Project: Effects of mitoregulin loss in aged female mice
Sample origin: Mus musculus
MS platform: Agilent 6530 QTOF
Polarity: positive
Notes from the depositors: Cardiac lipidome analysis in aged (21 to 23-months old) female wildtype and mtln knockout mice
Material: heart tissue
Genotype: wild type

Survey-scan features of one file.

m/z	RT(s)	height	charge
793.569	752	2.0e3	-
1447.964	752	1.9e3	1
1044.804	753	2.7e4	1
1443.006	753	2.1e4	1
938.818	753	1.9e4	1
963.820	753	1.1e4	-
1012.834	753	7.4e3	1
913.672	753	5.0e3	1
1425.979	753	4.3e3	1
706.651	753	3.5e3	1
986.790	753	2.0e3	1
388.256	753	2.0e3	-
510.067	754	1.8e3	3
623.005	754	1.2e4	2
976.830	754	1.1e4	1
914.799	754	2.0e3	-
960.787	754	1.9e3	-
1244.997	755	6.6e3	1
988.834	756	2.8e4	1
1002.847	756	1.6e4	1
915.685	757	1.2e4	1
1457.999	757	3.2e3	1
1090.876	757	2.5e3	1
830.725	757	2.5e3	1
1025.770	757	2.7e3	-
256.176	758	3.9e3	-
289.293	758	3.2e3	-
1089.730	758	2.2e3	1
1481.004	758	1.9e3	1
481.415	759	1.2e4	2
932.770	759	9.0e3	1
1200.894	760	3.7e3	1
986.811	760	3.0e3	1
1000.827	761	1.1e4	-
908.750	761	1.1e4	1
936.783	761	9.3e3	1
1478.009	761	9.1e3	1
1026.845	761	6.9e3	1
197.081	761	6.8e3	1
901.661	761	6.5e3	1
740.675	762	1.8e3	1
1502.007	763	6.6e3	1
1226.909	763	2.4e3	1
1519.037	764	2.8e4	1
956.773	764	6.1e3	1
1523.997	764	2.6e3	1
766.693	764	8.4e3	1
982.789	764	5.2e3	1
1018.729	764	2.8e3	1
492.404	764	1.8e3	-
836.770	765	3.0e3	1
850.783	765	2.1e3	1
1052.865	766	2.9e4	1
989.702	766	1.8e4	1
1046.818	766	1.3e4	1
1024.829	766	4.9e3	-
1064.866	767	2.4e4	1
1078.881	767	1.8e4	1
1050.844	767	4.2e3	1
1076.860	767	2.0e3	1
1015.718	767	1.7e4	1
768.666	767	1.2e4	1
856.736	767	3.8e3	1
1043.872	767	1.9e3	-
991.711	768	1.4e4	1
794.716	768	5.9e3	1
1545.037	768	4.3e3	1
877.805	768	4.3e3	1
863.778	769	7.1e3	-
901.711	769	3.0e3	-
813.649	769	2.0e3	1
797.660	769	5.1e3	1
864.763	769	2.2e3	-
1057.838	770	3.0e3	1
823.673	771	1.5e4	1
906.750	771	1.3e4	1
331.159	771	6.1e3	-
839.649	771	4.1e3	1
1141.882	771	2.2e3	1
888.795	772	2.3e4	1
902.810	772	1.6e4	1
765.573	772	4.0e3	-
751.559	772	3.4e3	-
967.709	773	2.3e4	-
937.730	773	2.2e3	-
941.695	774	2.2e4	1
935.769	774	2.5e3	-
1418.995	774	1.9e3	-
932.767	774	1.9e4	1
1003.835	774	7.9e3	-
849.692	776	2.2e4	1
865.666	776	6.4e3	1
388.253	776	2.2e3	-
834.596	777	4.4e3	-
1445.015	778	1.6e4	1
958.786	778	6.5e3	1
1026.839	778	5.0e3	1
1427.990	778	3.9e3	1
1054.876	779	2.7e4	1
1014.846	779	2.5e4	1
1454.004	779	2.4e4	1
1001.758	779	2.1e4	-
1066.875	779	2.0e4	1
1028.860	779	1.8e4	1
991.713	779	1.3e4	1
891.680	779	1.0e4	1
1475.989	779	8.3e3	1
1017.728	779	7.3e3	1
965.698	779	6.7e3	1
806.565	779	3.8e3	-
705.583	779	3.1e3	1
770.704	780	2.6e4	1
1080.891	780	1.4e4	1
784.720	780	1.0e4	1
683.600	780	3.7e3	1
756.686	781	2.5e3	-
1480.015	781	4.5e3	1
920.194	781	3.3e3	-
613.800	781	2.4e3	3
1072.830	781	2.1e3	1
1022.813	782	1.8e4	1
938.809	782	1.5e4	1
957.851	782	3.6e3	-
1503.014	782	2.4e3	1
1497.042	783	1.9e4	1
926.795	783	1.3e4	-
988.800	783	1.9e3	-
778.607	784	9.3e3	2
915.681	784	4.4e3	-
256.174	784	4.3e3	-
519.407	784	2.0e3	3
1008.807	784	2.0e3	1
879.740	784	2.0e3	-
778.601	784	8.7e3	2
283.175	785	4.9e3	-
984.837	785	3.9e3	-
885.751	785	3.4e3	1
806.718	786	4.0e3	1
937.789	787	3.0e3	-
941.697	788	2.4e4	1
637.017	788	1.9e4	2
1273.018	789	8.2e3	1
240.152	789	2.2e3	-
369.349	789	2.0e3	-
976.824	789	2.4e4	1
832.736	789	1.1e4	1
688.600	789	5.5e3	1
988.816	789	3.1e3	-
963.808	789	2.4e3	-
1002.842	790	2.5e4	1
1228.916	790	2.8e3	1
1028.856	791	8.4e3	1
1048.836	791	4.5e3	1
1019.730	791	3.8e3	-
995.856	791	4.3e3	-
1048.824	792	4.3e3	1
945.740	792	3.4e3	-
867.734	792	2.4e3	-
1001.814	793	7.8e3	-
866.736	793	3.8e3	1
1045.877	793	2.3e3	-
1277.342	793	1.8e3	1
984.805	794	4.7e3	1
495.427	795	2.1e4	2
261.130	795	5.6e3	-
391.283	795	2.6e3	-
1010.824	795	2.4e3	-
849.691	795	2.2e3	-
1090.958	795	2.0e3	1
1042.872	796	2.4e4	1
1056.887	796	1.7e4	1
993.723	796	1.1e4	1
863.701	796	3.1e3	-
903.728	796	5.9e3	-
876.711	796	5.4e3	-
331.159	796	5.3e3	1
211.192	796	2.2e3	-
303.128	797	9.2e3	1
889.721	797	6.3e3	-
225.208	797	3.1e3	-
918.703	798	4.3e3	-
239.222	798	2.6e3	-
902.729	799	1.5e4	-
882.748	799	1.1e4	1
768.701	799	1.1e4	1
799.672	799	4.9e3	1
838.780	799	4.1e3	1
1138.870	799	3.1e3	1
242.284	799	2.8e3	-
986.801	799	2.4e3	-
864.795	799	2.1e4	1
878.812	799	1.3e4	1
300.201	799	7.2e3	-
1080.888	799	5.9e3	1
1421.010	799	4.3e3	1
913.737	799	2.7e3	-
792.553	799	2.2e3	-
1066.873	800	8.0e3	1
1429.999	800	2.9e3	1
965.823	800	2.2e3	-
